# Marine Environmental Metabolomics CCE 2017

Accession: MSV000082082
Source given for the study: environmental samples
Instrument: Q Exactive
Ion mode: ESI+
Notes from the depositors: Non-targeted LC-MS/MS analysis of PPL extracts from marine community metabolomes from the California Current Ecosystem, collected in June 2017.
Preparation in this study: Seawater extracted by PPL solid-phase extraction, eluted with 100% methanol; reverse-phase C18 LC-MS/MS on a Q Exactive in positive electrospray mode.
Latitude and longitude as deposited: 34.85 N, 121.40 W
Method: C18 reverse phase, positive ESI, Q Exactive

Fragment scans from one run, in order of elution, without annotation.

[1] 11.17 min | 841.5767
abundant (33-100%): 163.0729,239.1254 | less abundant (8-33%): 177.0885,192.0993,207.0992,432.2719,464.2995,508.3246 | low abundance (0-8%): 165.0884,195.0989,209.1155,259.1911,476.2989,526.3331

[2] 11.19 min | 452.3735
abundant (33-100%): 196.1700,228.1961,346.2746,388.3218,420.3475,452.3761 | less abundant (8-33%): 81.0699,89.0598,93.0700,95.0857,109.1012,121.1013,154.1230,193.1226,200.1643,210.1849,242.2115,374.3057 | low abundance (0-8%): 133.1015,153.0916,212.2008,370.3098

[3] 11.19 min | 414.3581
abundant (33-100%): 175.1483,210.1854,228.1960 | less abundant (8-33%): 75.0443,81.0701,83.0857,95.0856,97.1013,109.1013,193.1587,211.1694,212.2010 | low abundance (0-8%): 97.0648,111.0808,119.0857,121.1012,133.1014,135.1171,149.1327,151.1482,177.1637,285.2055

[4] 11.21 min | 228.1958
abundant (33-100%): 81.0701,83.0857,95.0856,109.1013,175.1483 | less abundant (8-33%): 93.0701,97.0650,97.1013,107.0856,111.0804,119.0857,119.9750,123.1167,133.1013,147.1173,149.1329,151.1485,163.9659,193.1589,211.1692,228.1972 | low abundance (0-8%): 137.0960

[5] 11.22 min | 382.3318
abundant (33-100%): 154.1228,200.1646 | less abundant (8-33%): 109.1013 | low abundance (0-8%): 95.0856,111.1170,119.0858,137.0962,168.1385,228.1963

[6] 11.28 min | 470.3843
abundant (33-100%): 95.0856,158.1177,159.1018,243.1956 | less abundant (8-33%): 81.0701,99.0806,109.1012,127.1119,141.0910,210.1855,214.1804,447.3466 | low abundance (0-8%): 83.0858,85.0649,97.1012,121.1012,161.1330,175.1483,193.1591,228.1964,230.2121,257.2115

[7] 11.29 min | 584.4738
abundant (33-100%): 89.0598,133.0860 | less abundant (8-33%): 85.1014,177.1124 | low abundance (0-8%): 81.0703,83.0856,87.0441,97.1014,109.1012,111.1166,117.0909,186.1493,285.2784,371.2275,447.3421,567.4467

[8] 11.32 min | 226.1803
abundant (33-100%): 81.0700,93.0699,95.0855,107.0855,117.9797,131.0856,161.9696,173.1326,226.1802 | less abundant (8-33%): 79.0545,83.0857,91.0543,109.1012,114.9564,116.9720,121.1012,147.1168,149.1326,163.1481,180.1747,191.1429,209.1537

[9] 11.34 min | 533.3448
abundant (33-100%): 395.2555,425.2667 | less abundant (8-33%): 177.0884,337.1768,533.3470 | low abundance (0-8%): 101.0597,112.0044,163.0738,175.1117,207.0987,245.1183,250.1756,313.2926,379.2251,386.9557,447.3472

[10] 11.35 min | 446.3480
abundant (33-100%): 111.0441,115.0754,129.0546,143.0703,161.0810 | less abundant (8-33%): 81.0701,83.0493,97.0648,101.0598,109.1015,123.1169,127.1117,147.0651,243.1958,269.1745,285.2054,287.1844,301.2005 | low abundance (0-8%): 95.0854,111.1167,129.1271,237.2216

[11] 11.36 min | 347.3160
abundant (33-100%): 89.0598 | less abundant (8-33%): 85.1014,133.0860,151.0967 | low abundance (0-8%): 83.0857,97.1016,107.0704,129.0186

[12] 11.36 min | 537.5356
abundant (33-100%): 282.2789 | less abundant (8-33%): 281.2949,299.3053,537.5351

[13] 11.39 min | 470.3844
abundant (33-100%): 257.2113 | less abundant (8-33%): 81.0700,83.0857,95.0856,97.1013,109.1012,175.1487,183.1742,193.1588,228.1956,243.1954 | low abundance (0-8%): 99.0806,107.0855,119.0853,133.1011,135.1170,158.1177,165.1639,196.1704,211.1700,214.1800,403.3228

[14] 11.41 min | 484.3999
abundant (33-100%): 109.1013,172.1333,173.1174,257.2110 | less abundant (8-33%): 81.0700,83.0856,95.0856,97.1010,119.0858,155.1066,175.1484,193.1587,210.1847,228.1958 | low abundance (0-8%): 111.0803,133.1009,135.1167,137.0961,147.1170,207.1745,211.1697,447.3480

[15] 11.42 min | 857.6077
abundant (33-100%): 163.0728,177.0885,207.0992,239.1252,428.2775,460.3035,492.3283,729.5018 | less abundant (8-33%): 165.0885,179.1039,223.1311,253.1410,254.2115,266.2117,283.1517,355.2244,387.2511,399.2502,416.2760,419.2772,524.3606,685.4711

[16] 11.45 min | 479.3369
abundant (33-100%): 81.0702,95.0856,109.1012,157.0860,313.2883,341.2840,355.2998,365.2860,383.2947,387.3264,397.3102,415.3215 | less abundant (8-33%): 93.0700,97.1013,107.0856,121.1012,129.0547,159.1168,161.1328,173.1332,187.1482,299.2734

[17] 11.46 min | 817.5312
abundant (33-100%): 163.0728,177.0885,239.1249 | less abundant (8-33%): 165.0886,192.0996,195.0991,207.0992,408.2269,432.2713,440.2544,464.2975,697.4506,709.4511 | low abundance (0-8%): 259.1903,476.2945,484.2790,508.3275

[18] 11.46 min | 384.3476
abundant (33-100%): 83.0857,95.0856,97.1013,127.1119,240.2324,256.2268,338.3417 | less abundant (8-33%): 81.0700,109.1011,111.1169,121.1013,123.1174,135.1169,137.1327,139.1115,149.1328,203.1795,205.1955,221.1906,239.2009,303.3041,321.3156

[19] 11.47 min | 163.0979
abundant (33-100%): 81.0449,82.0528,122.0714,163.0981 | less abundant (8-33%): 95.0604,123.0792,136.0871,140.0821 | low abundance (0-8%): 79.0293,97.0761,98.0714,105.0336,121.0762

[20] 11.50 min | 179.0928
abundant (33-100%): 137.0823 | less abundant (8-33%): 95.0605,179.0930 | low abundance (0-8%): 96.0558,97.0399,110.0714,120.0558,138.0665,161.0826

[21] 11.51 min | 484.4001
abundant (33-100%): 81.0701,95.0856,109.1013,175.1480,193.1587,197.1898,228.1962,257.2111 | less abundant (8-33%): 83.0857,97.1016,111.0443,123.1166,129.0548,133.1014,173.1172,189.1639,207.1748,210.1857,211.1702,225.1852,271.2264,283.1899

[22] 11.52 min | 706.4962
abundant (33-100%): 383.1414,439.2037,495.2661,551.3290,607.3918 | less abundant (8-33%): 327.0766,663.4554 | low abundance (0-8%): 551.2504

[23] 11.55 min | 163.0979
abundant (33-100%): 81.0449,82.0528,122.0714,136.0871,163.0980 | less abundant (8-33%): 95.0605,123.0791,140.0819 | low abundance (0-8%): 79.0293,97.0760,98.0713,105.0335,121.0763

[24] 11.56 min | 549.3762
abundant (33-100%): 377.2451,409.2711,441.2974,517.3501 | less abundant (8-33%): 379.2607,397.2715,453.2973,473.3221,485.3266,549.3768 | low abundance (0-8%): 119.0561,119.0860,159.1168,163.0731,171.1169,177.0895,215.1801,293.1498,307.2258,363.2275,365.2459,421.2715

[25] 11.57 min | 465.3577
abundant (33-100%): 81.0701,95.0857,107.0856,109.1013,133.1011,145.1012,313.2878,379.3006,397.3096,411.3267,429.3358,447.3486 | less abundant (8-33%): 119.0854,121.1012,123.1170,131.0862,143.0854,159.1170,171.0806,203.1072,337.2892,355.2995

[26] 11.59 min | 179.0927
abundant (33-100%): 137.0823 | less abundant (8-33%): 95.0604,179.0930 | low abundance (0-8%): 96.0554,110.0712,120.0556,138.0662,161.0827

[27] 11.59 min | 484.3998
abundant (33-100%): 257.2112 | less abundant (8-33%): 95.0856,109.1014,210.1853,228.1961 | low abundance (0-8%): 81.0701,83.0858,85.1015,97.1012,133.1013,147.1169,175.1484,183.1741,193.1589,211.1693,271.2265

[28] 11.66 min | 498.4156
abundant (33-100%): 81.0701,186.1491,187.1331,271.2268 | less abundant (8-33%): 83.0857,85.0651,95.0857,97.1013,107.0855,109.1013,123.1168,133.1013,151.1118,169.1226,175.1487,193.1583,203.1798,214.1800,228.1962 | low abundance (0-8%): 121.1012,161.1330,211.1693

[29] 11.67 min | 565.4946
abundant (33-100%): 210.1855 | less abundant (8-33%): 227.2121,437.3738 | low abundance (0-8%): 95.0855,111.1170,212.2014,282.2790,310.3104,419.3623,420.3472,493.4371

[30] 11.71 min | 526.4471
abundant (33-100%): 95.0856,175.1483,193.1590,228.1962 | less abundant (8-33%): 81.0701,83.0857,93.0701,97.1013,109.1013,119.0857,133.1012,137.0963,147.1169,151.1484,211.1694 | low abundance (0-8%): 107.0856,111.0808,123.1168,135.1170,210.1856,229.1798,281.2472

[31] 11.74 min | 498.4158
abundant (33-100%): 271.2267 | less abundant (8-33%): 81.0701,83.0857,95.0856,97.1013,109.1013,175.1482,193.1590,210.1855,228.1961 | low abundance (0-8%): 97.0650,111.1170,119.0857,121.1014,123.1168,133.1015,147.1169,203.1793,211.1700,211.2055,221.1903,239.2004

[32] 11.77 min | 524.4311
abundant (33-100%): 154.1228,186.1491 | less abundant (8-33%): 396.3107 | low abundance (0-8%): 81.0703,95.0856,97.1012,109.1013,111.1167,139.1115,156.1386,226.1801,342.2637,380.3168

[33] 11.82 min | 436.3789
abundant (33-100%): 140.1071,172.1334 | less abundant (8-33%): 95.0857,97.1013 | low abundance (0-8%): 81.0701,122.0966,123.0806

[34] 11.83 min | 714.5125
abundant (33-100%): 163.0730,177.0885,209.1149,253.1408 | less abundant (8-33%): 207.0993,223.1302,239.1254,283.1513,542.3825,554.3808,586.4065,618.4346 | low abundance (0-8%): 161.0805,165.0885,179.1041,193.1202,301.1621,317.2079,513.3565,525.3562

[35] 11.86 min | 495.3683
abundant (33-100%): 303.2679,363.2900,399.3262,477.3581 | less abundant (8-33%): 81.0701,95.0856,109.1013,121.1012,133.1013,147.1171,157.0862,159.1169,259.2424,285.2572,325.2886,361.2739,367.2998,385.3097,395.2959,417.3374,427.3215,445.3315

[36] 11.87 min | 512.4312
abundant (33-100%): 95.0856,175.1483,193.1590,228.1961 | less abundant (8-33%): 81.0701,83.0857,85.0648,97.1013,109.1013,119.0856,133.1014,147.1170,200.1648,211.1693 | low abundance (0-8%): 121.1013,135.1170,151.1486,165.1277,201.1486,210.1859,229.1804,271.2271

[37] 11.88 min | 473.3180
abundant (33-100%): 305.1296,361.1931 | less abundant (8-33%): 249.0675,417.2556 | low abundance (0-8%): 473.3182

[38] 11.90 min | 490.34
abundant (33-100%): 305.1298,361.1933,417.2560 | less abundant (8-33%): 249.0681,473.3191 | low abundance (0-8%): 81.0701,83.0857,95.0857,97.1016,111.1164

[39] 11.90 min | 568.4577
abundant (33-100%): 95.0492,113.0598,221.1540 | less abundant (8-33%): 81.0702,95.0854,97.1015,109.1013,119.0857,121.1011,133.1015,145.1017,161.1326,185.1330,203.1433,210.1857,239.1640,245.2266,263.2370,281.2477,299.2572,313.2726,447.3480

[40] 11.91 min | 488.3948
abundant (33-100%): 81.0701,83.0857,95.0856,97.1013,109.1013,111.1168,123.1169,217.1954,235.2059,245.2264,253.2165,263.2368,281.2472,299.2577,313.2730 | less abundant (8-33%): 121.1013,127.0755,133.1013,147.1169,161.1326,207.2107,271.2267

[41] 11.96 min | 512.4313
abundant (33-100%): 95.0856,109.1013,175.1484,193.1589,228.1961 | less abundant (8-33%): 81.0701,83.0858,97.1013,119.0856,121.1012,123.1169,133.1014,147.1170,151.1481,210.1856,211.1695,217.1956,229.1805,235.2058,285.2424 | low abundance (0-8%): 111.1169,135.1168

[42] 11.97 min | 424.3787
abundant (33-100%): 154.1228,186.1491 | less abundant (8-33%): 109.1013 | low abundance (0-8%): 95.0854,119.0857,137.0960

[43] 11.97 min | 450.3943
abundant (33-100%): 154.1228,186.1491 | less abundant (8-33%): 109.1012,450.3944 | low abundance (0-8%): 93.0699,95.0856,119.0856,137.0958,401.3410,418.3697

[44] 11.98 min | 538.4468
abundant (33-100%): 154.1228,200.1646 | less abundant (8-33%): 95.0857,109.1013,175.1477,228.1964,410.3268 | low abundance (0-8%): 81.0702,93.0700,97.1011,111.1167,119.0857,121.1011,135.1169,137.0962,139.1119,156.1389,193.1590,226.1797,282.2786,364.2858

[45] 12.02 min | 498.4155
abundant (33-100%): 81.0701,83.0858,95.0856,97.1013,99.0805,107.0856,109.1014,127.1119,245.2264,263.2370,299.2578,313.2733,411.3483 | less abundant (8-33%): 111.1171,121.1013,123.1169,133.1013,147.1167,151.1118,161.1331,281.2477,295.2629

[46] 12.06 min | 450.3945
abundant (33-100%): 154.1228,186.1491 | less abundant (8-33%): 109.1013,450.3945 | low abundance (0-8%): 95.0856,119.0855,137.0962,140.1070,418.3691

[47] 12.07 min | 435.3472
abundant (33-100%): 95.0856,301.2883,325.2886,399.3261 | less abundant (8-33%): 81.0701,107.0856,109.1013,119.0854,121.1012,131.0861,133.1017,145.1014,147.1171,149.1325,157.0861,191.1077,205.1226,299.2724,305.2841,385.3108,403.3214,417.3381

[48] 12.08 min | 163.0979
abundant (33-100%): 81.0449,82.0528,122.0714,136.0871,163.0980 | less abundant (8-33%): 95.0605,123.0792,140.0820 | low abundance (0-8%): 79.0293,97.0760,98.0713,105.0339,120.0557,121.0762

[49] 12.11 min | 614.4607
abundant (33-100%): 163.0729 | less abundant (8-33%): 177.0886,207.0993,239.1253,506.3813 | low abundance (0-8%): 192.0987,283.1507,301.1614,430.3289

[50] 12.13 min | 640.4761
abundant (33-100%): 163.0729,177.0885,207.0992 | less abundant (8-33%): 239.1254,283.1516,439.3182,468.3462,500.3709,512.3713,532.3975,544.3987,576.4235,608.4498 | low abundance (0-8%): 209.1154,301.1609,411.3251,427.3177,456.3479,459.3451,471.3428

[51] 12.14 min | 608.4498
abundant (33-100%): 163.0728,177.0885,207.0993,439.3185,500.3709,576.4236,608.4508 | less abundant (8-33%): 239.1251,283.1508,427.3199,459.3433,468.3452,471.3457,503.3704,512.3737,532.3978,544.3978 | low abundance (0-8%): 81.0699,209.1142,253.1420,411.3203,515.3777

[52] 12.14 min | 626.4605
abundant (33-100%): 163.0729,177.0886,207.0992,239.1254,459.3448,532.3968 | less abundant (8-33%): 283.1512,301.1618,427.3193,439.3167,456.3429,468.3448,488.3731,500.3708,564.4242 | low abundance (0-8%): 165.0883,269.1349,315.1764,512.3709,544.3964,576.4182,608.4478

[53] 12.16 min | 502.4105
abundant (33-100%): 81.0701,83.0857,95.0856,97.1013,109.1013,111.1169,123.1169,173.1174,217.1955,235.2059,245.2267,263.2370,281.2470,299.2575 | less abundant (8-33%): 121.1013,133.1012,135.1170,147.1168,161.1325,207.2110,253.2162,313.2735

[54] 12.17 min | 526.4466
abundant (33-100%): 95.0856,161.1327,179.1431,214.1804 | less abundant (8-33%): 81.0702,83.0857,109.1016,119.0857,133.1014,197.1539,215.1643,228.1959 | low abundance (0-8%): 85.0650,97.0649,97.1012,105.0700,121.1013,135.1172,137.1327,175.1481,299.2585,447.3494

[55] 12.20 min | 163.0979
abundant (33-100%): 122.0714,136.0871,163.0981 | less abundant (8-33%): 81.0449,82.0527,95.0605,123.0792,140.0820 | low abundance (0-8%): 79.0292,97.0761,98.0714,105.0336,120.0555,121.0762

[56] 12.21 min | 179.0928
abundant (33-100%): 137.0823 | less abundant (8-33%): 95.0604,179.0930 | low abundance (0-8%): 96.0558,110.0713,120.0557,161.0824

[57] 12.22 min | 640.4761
abundant (33-100%): 163.0728,177.0885,207.0992,576.4247,608.4498 | less abundant (8-33%): 239.1251,283.1509,439.3180,468.3432,471.3450,500.3700,512.3701,532.3962,544.3980 | low abundance (0-8%): 209.1145,253.1406,301.1611,411.3229,427.3203,456.3438,459.3461,483.3448

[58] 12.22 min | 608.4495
abundant (33-100%): 163.0728,177.0885,207.0991,576.4233,608.4501 | less abundant (8-33%): 239.1249,283.1508,439.3181,471.3448,500.3716,512.3702,532.3997,544.3971 | low abundance (0-8%): 253.1407,301.1606,427.3188,456.3469,459.3455,468.3451,483.3455,503.3691,509.3882

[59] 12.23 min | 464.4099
abundant (33-100%): 154.1228,200.1645 | less abundant (8-33%): 109.1014,168.1383 | low abundance (0-8%): 81.0701,95.0856,137.0964,418.3669,432.3808,464.4106

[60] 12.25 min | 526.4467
abundant (33-100%): 95.0856,161.1326,214.1803 | less abundant (8-33%): 81.0701,83.0857,97.1013,109.1013,119.0856,133.1014,179.1431,197.1538,215.1644 | low abundance (0-8%): 85.0649,93.0700,97.0646,105.0698,135.1170,137.1326,175.1484,196.1696,228.1958,299.2578
